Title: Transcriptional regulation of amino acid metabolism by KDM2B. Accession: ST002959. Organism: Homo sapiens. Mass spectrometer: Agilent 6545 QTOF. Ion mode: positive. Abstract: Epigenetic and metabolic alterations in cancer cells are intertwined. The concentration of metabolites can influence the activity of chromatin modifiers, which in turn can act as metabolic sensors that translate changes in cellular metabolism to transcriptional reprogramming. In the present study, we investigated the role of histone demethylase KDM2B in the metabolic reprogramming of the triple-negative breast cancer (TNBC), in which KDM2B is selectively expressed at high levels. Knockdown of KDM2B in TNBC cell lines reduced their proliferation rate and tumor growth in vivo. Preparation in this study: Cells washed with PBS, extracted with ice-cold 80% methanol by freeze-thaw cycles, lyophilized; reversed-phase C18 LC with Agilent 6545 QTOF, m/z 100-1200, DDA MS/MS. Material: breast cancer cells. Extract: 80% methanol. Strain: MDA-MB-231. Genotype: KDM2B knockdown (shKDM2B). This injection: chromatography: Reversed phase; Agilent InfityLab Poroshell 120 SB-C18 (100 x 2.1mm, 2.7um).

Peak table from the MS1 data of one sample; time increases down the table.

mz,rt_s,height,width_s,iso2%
144.138,709,4.6e5,5,-
217.065,709,1.6e5,3,-
375.243,709,6.2e5,5,-
266.195,709,4.2e5,4,-
143.106,709,3.2e5,6,-
294.227,709,2.7e5,4,-
249.169,709,2.2e5,5,-
749.477,710,2.5e5,5,12
695.432,711,2.6e5,4,-
157.133,712,2.9e5,44,-
259.190,713,1.9e5,5,-
131.010,713,1.6e5,60,-
244.190,714,1.0e6,4,-
184.169,714,3.7e5,6,-
252.156,714,2.9e5,4,-
229.143,714,2.7e5,8,-
226.179,714,2.1e5,6,-
317.243,714,2.0e5,4,-
391.270,715,1.0e6,4,-
374.242,715,6.7e5,5,-
288.216,715,3.0e5,4,-
316.247,715,2.6e5,13,-
201.148,716,3.1e5,6,-
218.174,716,1.8e5,7,-
589.776,716,4.9e5,4,-
163.075,716,3.6e5,6,-
215.164,716,2.5e5,6,-
235.169,716,1.9e5,32,-
127.039,716,1.7e5,27,-
260.185,718,3.1e5,6,-
331.204,719,7.9e5,6,-
340.222,719,3.9e5,5,-
332.206,719,3.0e5,8,-
522.254,719,2.1e5,5,-
231.149,720,2.1e5,5,-
360.237,720,1.8e5,130,-
185.164,721,1.8e5,15,-
837.531,721,3.1e5,5,-
419.770,721,2.4e5,5,-
466.200,721,1.7e5,8,-
191.106,722,4.2e5,4,-
135.080,723,1.1e6,6,-
107.049,723,8.6e5,5,-
996.731,723,2.0e5,5,-
288.195,723,1.9e5,13,-
214.179,723,1.3e6,5,-
158.153,723,5.4e5,5,-
213.196,723,3.7e5,8,-
996.532,723,2.3e5,5,-
996.134,723,2.1e5,6,-
996.932,723,1.5e5,5,-
253.106,724,8.8e5,4,-
259.237,724,3.8e5,5,-
239.127,725,5.9e5,14,-
284.185,725,3.6e5,8,-
996.332,725,2.7e5,6,-
528.180,725,2.3e5,4,-
822.802,725,2.0e5,4,-
197.164,727,1.4e6,6,-
419.315,727,1.0e6,44,-
483.219,728,3.8e5,4,-
278.195,728,1.8e5,5,-
306.191,728,4.9e5,5,-
261.169,728,1.6e5,4,-
289.164,728,1.5e5,4,-
223.096,729,1.2e6,5,-
716.456,729,4.9e5,4,12
268.153,729,4.3e5,5,-
134.996,729,3.5e5,49,-
217.121,729,3.1e5,4,-
334.221,729,2.4e5,7,-
276.180,729,2.3e5,12,-
185.153,729,2.2e5,19,-
235.168,729,1.9e5,23,-
139.111,731,4.7e5,6,-
157.122,731,5.1e5,6,-
251.138,731,3.1e5,5,-
290.269,731,2.9e5,4,-
203.127,731,2.1e5,6,-
181.038,732,5.7e5,148,-
500.185,732,1.7e5,4,-
153.127,732,1.7e5,9,-
198.185,733,3.5e5,6,-
261.253,733,9.7e5,4,-
181.158,733,1.9e5,3,-
192.138,734,1.0e6,4,-
236.221,734,9.5e5,6,-
257.174,734,5.6e5,5,-
243.159,734,4.2e5,5,-
208.190,734,2.9e5,6,-
260.185,734,2.4e5,8,-
288.216,735,6.1e5,5,-
274.200,735,2.7e5,7,-
186.221,735,2.5e5,6,-
384.294,735,2.2e5,11,-
131.010,735,1.8e5,51,-
183.149,735,4.5e5,6,-
229.143,736,1.9e5,8,-
270.217,736,1.5e5,8,-
181.049,738,1.4e6,4,-
163.039,738,1.1e6,4,-
150.026,738,2.2e5,3,-
334.118,738,2.1e5,4,-
127.112,738,1.7e5,13,-
158.012,738,9.6e5,300,-
202.216,739,8.3e5,4,-
233.116,739,7.0e5,4,-
296.184,739,5.6e5,4,-
203.106,739,1.9e5,5,-
271.237,739,1.6e5,4,-
213.196,740,1.2e6,5,-
234.169,740,1.1e6,5,-
245.174,740,9.7e5,5,-
217.143,740,5.1e5,5,-
231.158,740,3.8e5,5,-
326.159,741,4.3e5,4,-
290.195,741,2.7e5,11,-
354.190,741,2.2e5,4,-
169.122,742,5.9e5,6,-
151.111,742,2.0e5,70,-
275.232,742,1.8e5,6,-
185.164,742,1.8e5,6,-
262.237,744,6.4e5,4,-
420.129,744,4.5e5,4,-
420.319,745,2.9e5,44,-
233.116,745,5.5e5,4,-
257.222,745,4.9e5,4,-
533.324,745,4.4e5,5,-
197.164,747,1.3e6,6,-
318.299,747,2.0e5,3,-
273.075,747,1.7e5,5,-
107.049,747,1.6e5,4,-
475.207,748,1.3e6,11,4
492.233,748,6.3e5,11,-
520.265,748,5.2e5,11,-
249.148,748,4.6e5,6,-
260.221,748,4.3e5,5,-
229.179,748,4.0e5,6,-
718.904,748,3.0e5,4,-
151.148,748,2.9e5,4,-
215.164,749,2.6e5,11,-
193.122,750,1.5e5,8,-
277.248,751,5.4e5,4,-
184.169,751,2.0e5,4,-
127.073,751,1.9e5,10,-
324.191,752,6.6e5,4,-
352.222,752,3.0e5,4,-
264.159,752,1.5e5,3,-
228.195,752,3.6e5,5,-
169.085,752,1.9e5,20,-
200.164,752,1.6e5,7,-
455.116,753,1.5e5,4,-
298.201,754,2.9e5,5,-
384.247,754,2.2e5,4,-
663.441,754,1.5e5,4,-
195.101,754,7.7e5,6,-
183.137,754,5.9e5,6,-
332.224,754,5.4e5,4,-
436.254,755,2.1e5,5,-
335.105,756,3.2e5,6,-
211.169,756,1.8e5,20,-
323.159,757,5.3e5,5,-
340.186,757,2.8e5,4,-
368.217,757,1.8e5,5,-
255.206,757,1.5e5,4,-
466.200,758,3.0e5,4,-
228.232,758,2.0e5,3,-
153.127,759,2.9e5,34,-
253.106,759,3.4e5,6,-
283.153,759,2.2e5,6,-
265.103,761,4.3e5,6,-
249.148,761,3.7e5,6,-
225.196,761,4.2e5,4,-
185.153,762,2.9e5,27,-
163.133,762,1.9e5,19,-
793.506,763,3.8e5,3,-
381.242,764,1.3e6,5,-
430.260,764,6.1e5,5,-
441.798,764,5.0e5,5,-
399.129,764,2.2e5,48,-
573.374,764,2.0e5,5,-
455.117,764,1.9e5,6,-
197.164,764,1.5e6,7,-
225.148,764,2.8e5,4,-
300.216,765,1.2e6,5,-
298.165,765,2.4e5,6,-
270.206,766,1.9e5,6,-
195.138,766,1.8e5,13,-
332.206,766,1.7e5,12,-
186.148,767,2.1e5,5,-
315.300,768,7.2e5,3,-
201.196,768,2.5e5,4,-
525.220,768,1.7e5,6,-
508.192,768,2.7e5,10,-
151.111,768,1.7e5,27,-
127.039,769,1.7e5,19,-
231.158,770,2.0e5,6,-
217.143,770,1.7e5,6,-
211.180,771,1.1e6,8,-
479.358,771,2.7e5,5,-
